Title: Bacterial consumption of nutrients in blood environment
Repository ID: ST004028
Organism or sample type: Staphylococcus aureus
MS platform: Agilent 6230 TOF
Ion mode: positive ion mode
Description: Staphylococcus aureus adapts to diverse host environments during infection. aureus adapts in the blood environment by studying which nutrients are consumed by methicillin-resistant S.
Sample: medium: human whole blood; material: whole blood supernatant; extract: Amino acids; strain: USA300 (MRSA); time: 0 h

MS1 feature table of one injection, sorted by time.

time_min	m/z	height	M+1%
0.85	241.114	9.9e3	-
0.85	255.175	9.2e3	-
0.85	173.123	9.0e3	-
0.85	249.107	8.8e3	-
0.87	447.336	4.2e4	-
0.87	195.130	1.3e4	-
0.87	232.031	1.1e4	-
0.87	403.230	8.7e3	-
0.87	466.347	8.4e3	-
0.88	666.689	1.6e4	-
0.88	71.050	1.5e4	-
0.88	881.337	1.2e4	-
0.88	53.003	1.0e4	-
0.88	433.319	9.9e3	-
0.88	439.270	8.8e3	-
0.88	91.075	8.8e3	-
0.88	388.259	7.8e3	-
0.90	416.318	2.8e4	35
0.90	607.347	1.6e4	-
0.90	448.333	1.4e4	-
0.90	608.379	1.1e4	-
0.92	151.115	1.2e4	-
0.92	209.171	8.3e3	-
0.93	548.358	2.3e4	-
0.93	213.152	8.3e3	-
0.95	696.347	2.6e4	-
0.95	400.130	9.7e3	-
0.97	573.452	4.8e4	43
0.97	558.466	4.3e4	-
0.97	547.431	4.1e4	-
0.97	569.471	3.9e4	-
0.97	567.461	3.7e4	-
0.97	611.495	3.3e4	-
0.97	570.467	2.6e4	-
0.97	609.477	2.5e4	-
0.97	608.482	2.2e4	-
0.97	600.485	1.7e4	-
0.97	698.519	1.1e4	-
0.97	378.327	1.1e4	-
0.98	589.450	4.8e4	52
